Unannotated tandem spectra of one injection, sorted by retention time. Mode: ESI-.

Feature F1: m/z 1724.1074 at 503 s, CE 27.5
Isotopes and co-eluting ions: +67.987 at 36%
mzs: [138.8862, 152.2226, 180.7622, 246.6111, 246.9644, 255.2336, 315.5337, 327.2322, 687.5467, 713.5723, 1190.0427, 1646.6249]
intensities: [0.306, 0.320, 0.318, 0.454, 0.413, 0.623, 0.471, 1.000, 0.524, 0.621, 0.741, 0.737]

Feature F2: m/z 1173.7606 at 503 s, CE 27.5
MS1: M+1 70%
mzs: [90.0644, 91.9752, 97.9930, 157.9001, 257.1560, 888.7846, 955.5974, 1173.7607]
intensities: [0.067, 0.277, 0.059, 0.066, 0.095, 0.076, 0.081, 1.000]

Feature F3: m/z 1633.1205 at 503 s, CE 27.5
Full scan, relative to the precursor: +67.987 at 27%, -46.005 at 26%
mzs: [120.7296, 121.3939, 135.8504, 138.1179, 140.0274, 141.9511, 166.0599, 170.2879, 173.4996, 235.8577, 242.4845, 277.0111, 277.2189, 279.2329, 313.2820, 327.2331, 421.6700]
intensities: [0.279, 0.348, 0.408, 0.354, 0.421, 0.449, 0.483, 0.430, 0.440, 0.503, 0.525, 0.528, 0.902, 1.000, 0.535, 0.698, 0.573]

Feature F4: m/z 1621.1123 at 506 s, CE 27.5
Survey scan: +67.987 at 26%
mzs: [112.9871, 127.3636, 135.2734, 141.3001, 168.0444, 209.7539, 224.3356, 239.3695, 240.8200, 287.7838, 326.6823, 350.7939, 687.5458, 779.5605]
intensities: [0.649, 0.044, 0.051, 0.048, 0.099, 0.063, 0.063, 0.074, 0.066, 0.072, 0.079, 0.077, 1.000, 0.089]

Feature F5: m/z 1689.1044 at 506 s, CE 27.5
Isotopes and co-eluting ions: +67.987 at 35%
mzs: [144.0724, 145.8661, 161.3286, 182.6364, 187.0018, 187.9154, 191.4806, 217.8697, 231.7615, 259.7938, 297.6081, 435.2850, 661.4543, 688.5538, 847.8876, 1369.5376, 1671.6505]
intensities: [0.413, 0.407, 0.454, 0.466, 0.423, 0.551, 0.441, 0.521, 0.570, 0.538, 0.582, 0.732, 0.723, 0.724, 0.723, 0.813, 1.000]

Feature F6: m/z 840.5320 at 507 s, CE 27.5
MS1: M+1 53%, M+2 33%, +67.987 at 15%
mzs: [91.9752, 102.8832, 225.8263, 234.1397, 255.2336, 276.2915, 279.2308, 283.2429, 327.2326]
intensities: [0.814, 0.147, 0.170, 0.180, 0.936, 0.184, 0.205, 0.591, 1.000]

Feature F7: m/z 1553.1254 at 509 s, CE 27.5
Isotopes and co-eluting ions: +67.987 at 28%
mzs: [168.0440, 255.2333, 327.2335, 687.5455, 790.5422]
intensities: [0.102, 0.037, 0.055, 1.000, 0.037]

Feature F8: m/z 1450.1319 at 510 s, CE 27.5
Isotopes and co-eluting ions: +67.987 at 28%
mzs: [168.0440, 687.5453]
intensities: [0.116, 1.000]

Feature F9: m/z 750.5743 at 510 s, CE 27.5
mzs: [78.9593, 91.9746, 168.0442, 169.0475, 170.0486, 227.2024, 255.2332, 452.2783, 688.5476, 689.5522, 690.5560]
intensities: [0.094, 0.070, 0.222, 0.052, 0.058, 0.605, 1.000, 0.062, 0.053, 0.087, 0.613]

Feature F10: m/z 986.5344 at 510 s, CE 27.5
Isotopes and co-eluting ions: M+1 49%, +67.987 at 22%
mzs: [82.9893, 91.9776, 112.9871, 379.4308, 426.9269, 482.3251, 561.8368, 736.0535]
intensities: [0.090, 0.246, 1.000, 0.093, 0.080, 0.088, 0.086, 0.082]

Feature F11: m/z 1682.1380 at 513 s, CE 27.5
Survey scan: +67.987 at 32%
mzs: [188.2522, 202.3895, 239.1565, 255.2332, 256.2369, 281.2494, 283.2437, 327.2334, 328.2352, 443.8344, 480.3102, 486.8893, 506.3278, 639.6999, 790.5383, 870.8748, 871.0370, 1414.6997]
intensities: [0.085, 0.087, 0.086, 0.437, 0.151, 0.381, 0.365, 1.000, 0.216, 0.098, 0.131, 0.108, 0.203, 0.135, 0.159, 0.135, 0.159, 0.140]

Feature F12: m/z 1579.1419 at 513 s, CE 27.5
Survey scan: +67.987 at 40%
mzs: [168.0437, 253.2897, 327.2323, 403.3694, 501.5501, 660.3485, 687.5450, 688.5504, 998.3790]
intensities: [0.155, 0.044, 0.066, 0.052, 0.048, 0.064, 1.000, 0.672, 0.073]

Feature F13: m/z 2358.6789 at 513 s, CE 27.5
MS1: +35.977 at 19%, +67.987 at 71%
mzs: [168.0433, 205.6582, 217.7452, 244.1262, 327.2321, 332.2353, 369.3201, 546.2293, 606.9530, 687.5449, 688.5505, 811.3152, 1646.4205]
intensities: [0.108, 0.071, 0.075, 0.093, 0.111, 0.107, 0.095, 0.086, 0.102, 1.000, 0.129, 0.137, 0.116]

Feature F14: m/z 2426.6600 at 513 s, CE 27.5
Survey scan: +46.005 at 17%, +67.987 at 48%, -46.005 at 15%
mzs: [170.4838, 195.7841, 285.9813, 286.8221, 299.4555, 313.9135, 328.6170, 379.4745, 414.5321, 633.6035, 687.5493, 1183.0829, 1382.5123, 1682.0005, 1865.5530]
intensities: [0.255, 0.284, 0.280, 0.315, 0.388, 0.387, 0.307, 0.358, 0.395, 0.438, 1.000, 0.477, 0.698, 0.612, 0.574]

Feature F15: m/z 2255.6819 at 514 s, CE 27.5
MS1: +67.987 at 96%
mzs: [166.2119, 175.2710, 178.5901, 201.3587, 229.4415, 247.4404, 266.1502, 288.5687, 290.8412, 687.5463, 688.5496, 696.7842, 809.5894, 1243.4034, 2119.8601]
intensities: [0.066, 0.066, 0.070, 0.063, 0.078, 0.080, 0.093, 0.087, 0.086, 1.000, 0.167, 0.109, 0.114, 0.120, 0.143]

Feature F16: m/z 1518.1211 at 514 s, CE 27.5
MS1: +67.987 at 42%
mzs: [112.9877, 214.3624, 687.5455, 855.3246, 950.0389]
intensities: [1.000, 0.695, 0.969, 0.920, 0.920]

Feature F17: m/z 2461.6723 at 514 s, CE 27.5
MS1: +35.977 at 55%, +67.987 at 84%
mzs: [191.0696, 196.4533, 204.3287, 223.6785, 229.8865, 255.2361, 309.1170, 366.5533, 408.9388, 409.6298, 722.6228, 1186.9613, 1418.4559, 1958.2097]
intensities: [0.503, 0.533, 0.469, 0.479, 0.555, 0.808, 0.541, 0.536, 0.601, 0.646, 0.719, 1.000, 0.812, 0.895]

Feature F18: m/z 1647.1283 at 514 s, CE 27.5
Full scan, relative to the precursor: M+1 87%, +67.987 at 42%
mzs: [172.5696, 186.0812, 199.8628, 218.6419, 221.2576, 289.3848, 342.4208, 342.4633, 351.3815, 358.5749, 421.0980, 497.4301, 593.3275, 687.5464, 1503.1509]
intensities: [0.258, 0.234, 0.247, 0.299, 0.257, 0.292, 0.317, 0.291, 0.281, 0.336, 0.329, 0.372, 0.473, 1.000, 0.542]

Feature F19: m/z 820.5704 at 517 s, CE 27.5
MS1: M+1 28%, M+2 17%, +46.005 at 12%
mzs: [70.0627, 91.9764, 255.2331, 271.2280, 281.2493, 297.2441, 553.1322, 669.7452, 744.1299]
intensities: [0.239, 1.000, 0.406, 0.832, 0.689, 0.474, 0.324, 0.336, 0.309]

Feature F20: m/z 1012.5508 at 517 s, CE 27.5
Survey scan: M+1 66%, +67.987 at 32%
mzs: [91.9722, 91.9782, 111.0838, 112.9874, 152.8477, 162.8404, 164.0067, 220.1037, 358.8649]
intensities: [0.225, 0.226, 0.103, 1.000, 0.109, 0.121, 0.108, 0.106, 0.111]

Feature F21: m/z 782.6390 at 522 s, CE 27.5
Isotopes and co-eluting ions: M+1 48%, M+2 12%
mzs: [78.9593, 168.0441, 722.6177]
intensities: [0.144, 0.490, 1.000]

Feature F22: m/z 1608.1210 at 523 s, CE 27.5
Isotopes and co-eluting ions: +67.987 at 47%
mzs: [255.2334, 259.2434, 303.2333, 480.3096, 766.5398]
intensities: [0.438, 0.048, 1.000, 0.121, 0.404]

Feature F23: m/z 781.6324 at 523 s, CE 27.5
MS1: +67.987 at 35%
mzs: [78.9596, 91.9772, 113.0591, 168.0441, 177.9459, 346.7592, 409.7735, 572.5374, 683.8313, 721.6121]
intensities: [0.088, 0.574, 0.070, 0.542, 0.078, 0.096, 0.074, 0.087, 0.080, 1.000]

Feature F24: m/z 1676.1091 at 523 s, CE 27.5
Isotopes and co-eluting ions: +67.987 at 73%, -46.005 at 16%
mzs: [154.1915, 225.2305, 255.2352, 303.2350, 326.7989, 334.5268, 340.1042, 555.3245, 623.5711, 767.5558]
intensities: [0.230, 0.299, 0.419, 1.000, 0.288, 0.293, 0.325, 0.333, 0.406, 0.441]

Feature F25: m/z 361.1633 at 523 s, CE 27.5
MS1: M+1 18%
mzs: [91.9722, 91.9772, 99.0591, 103.1166, 212.0841, 221.1551, 236.1059, 293.1773]
intensities: [0.134, 0.219, 0.148, 0.146, 0.161, 0.626, 1.000, 0.320]

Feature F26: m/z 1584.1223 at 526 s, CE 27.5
mzs: [183.4728, 192.6724, 253.2179, 255.2332, 278.3137, 279.2325, 281.2489, 282.2528, 303.2325, 304.2364, 371.0883, 527.2028, 564.2234, 742.5400, 743.5433, 766.5353, 767.5498]
intensities: [0.083, 0.100, 0.296, 0.481, 0.110, 0.258, 1.000, 0.204, 0.876, 0.195, 0.112, 0.163, 0.182, 0.313, 0.173, 0.290, 0.253]

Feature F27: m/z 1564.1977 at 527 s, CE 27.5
mzs: [167.6311, 168.0444, 198.4717, 202.9073, 303.2342, 449.0713, 548.8796, 722.6182, 1143.6448]
intensities: [0.034, 0.101, 0.035, 0.043, 0.084, 0.049, 0.052, 1.000, 0.064]

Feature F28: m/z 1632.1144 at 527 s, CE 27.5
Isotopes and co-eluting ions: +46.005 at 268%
mzs: [127.0112, 129.9612, 147.1807, 183.9334, 190.2074, 193.3589, 255.2334, 259.1381, 283.2436, 303.2334, 327.2323, 403.1668, 615.9129, 755.1909, 766.5370, 971.2148, 1019.7831, 1069.7747]
intensities: [0.144, 0.118, 0.137, 0.163, 0.170, 0.174, 0.877, 0.210, 0.291, 1.000, 0.631, 0.244, 0.236, 0.279, 0.256, 0.272, 0.295, 0.307]

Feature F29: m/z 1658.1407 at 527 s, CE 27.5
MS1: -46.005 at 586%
mzs: [118.2887, 129.7382, 154.8109, 169.8716, 185.9200, 293.4216, 297.5164, 303.2332, 328.6249, 348.3639, 707.6786, 724.1630, 871.0594]
intensities: [0.249, 0.249, 0.302, 0.307, 0.327, 0.431, 0.451, 1.000, 0.447, 0.568, 0.511, 0.551, 0.574]

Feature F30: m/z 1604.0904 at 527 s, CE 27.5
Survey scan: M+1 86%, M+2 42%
mzs: [140.5712, 145.7758, 195.7672, 237.4456, 281.2487, 303.2332, 815.3314, 959.4338]
intensities: [0.272, 0.293, 0.291, 0.384, 0.634, 1.000, 0.580, 0.474]

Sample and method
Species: Mus musculus
Instrument: Thermo Q Exactive Orbitrap
Medium: high-fat diet
Material: blood plasma
Treatment: dimethyl fumarate
Sample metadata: chromatography: Reversed phase; Thermo Acclaim C30 (150 x 2.1mm,3um); diet: HFD
Dataset: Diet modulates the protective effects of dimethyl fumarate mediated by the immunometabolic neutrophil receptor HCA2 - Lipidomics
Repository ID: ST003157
